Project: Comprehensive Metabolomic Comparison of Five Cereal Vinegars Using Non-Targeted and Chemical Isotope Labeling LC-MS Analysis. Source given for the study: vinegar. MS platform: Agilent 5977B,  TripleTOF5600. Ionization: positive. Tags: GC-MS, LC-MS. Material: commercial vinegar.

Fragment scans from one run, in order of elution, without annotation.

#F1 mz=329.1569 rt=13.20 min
strong (>30%): 86.099 329.155
medium (5-30%): 69.073 71.052 72.086 98.985 99.043 167.074 169.061 181.065 183.095 184.131 184.139 212.117 293.124 311.131 311.147
weak (<5%): 197.069

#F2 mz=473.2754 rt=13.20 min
strong (>30%): 70.067 183.149 211.147 263.139 360.192 473.272
medium (5-30%): 86.097 130.086 245.133 265.155 289.123 455.127
weak (<5%): 126.054 166.083 167.116 308.186 308.198 358.115

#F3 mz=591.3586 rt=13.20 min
strong (>30%): 235.142 263.138 265.156 283.163 494.215 507.316 537.325 573.333 591.365
medium (5-30%): 188.090 212.124 293.150 301.176 311.147 329.178 351.167 376.232 406.229

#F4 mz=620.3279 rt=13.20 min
strong (>30%): 223.106 263.138 340.181 602.308
medium (5-30%): 70.067 126.091 144.102 195.107 213.123 241.115 322.175 358.193 362.205 602.173 620.329
weak (<5%): 312.194 576.193 584.298

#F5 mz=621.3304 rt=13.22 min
strong (>30%): 603.322 621.331
medium (5-30%): 70.070 195.113 223.096 241.114 263.134 263.146 264.147 275.140 279.120 340.178 341.176 351.190 376.235 419.158 603.345 619.290

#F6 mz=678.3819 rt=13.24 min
strong (>30%): 199.180 244.130 407.271 435.256 563.319 678.374
medium (5-30%): 86.097 147.080 209.096 227.101 242.150 294.168 294.190 355.225 357.214 452.276 661.363 661.415

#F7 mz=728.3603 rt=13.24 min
strong (>30%): 279.132 337.150 728.365
medium (5-30%): 70.068 191.081 207.093 209.097 244.127 320.121 422.244 450.219 450.238 520.283
weak (<5%): 101.068 214.145 233.131 401.160 547.297

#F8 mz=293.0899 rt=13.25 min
strong (>30%): 293.088
medium (5-30%): 86.098 91.056 110.970 149.025 167.086 187.018 236.046 247.089
weak (<5%): 72.081 127.051 145.103 154.063 158.113 158.123 172.864 191.066

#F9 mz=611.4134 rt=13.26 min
strong (>30%): 185.162 213.155 312.236 356.061 425.308
medium (5-30%): 70.069 86.097 187.113 267.003 268.009 282.047 300.200 312.217 317.105 326.227 335.124 355.076 397.319

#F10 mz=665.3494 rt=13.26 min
strong (>30%): 169.131 338.136 437.201 550.282
medium (5-30%): 197.123 241.079 264.082 344.181 370.143 409.191 409.213 409.228 425.266 550.324 621.177 647.314 665.352
weak (<5%): 259.210

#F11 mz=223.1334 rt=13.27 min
strong (>30%): 191.002 207.033
medium (5-30%): 73.049 118.999 133.014 160.952 162.967 164.986 175.979 189.024 209.009
weak (<5%): 77.042 114.999 128.060 137.094 160.994 188.980 188.993

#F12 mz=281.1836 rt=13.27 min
strong (>30%): 281.181
medium (5-30%): 65.042 95.085 123.040 149.021 150.017 151.030 168.074 187.043 195.097 222.089 248.980 263.115 265.022
weak (<5%): 207.037 249.000
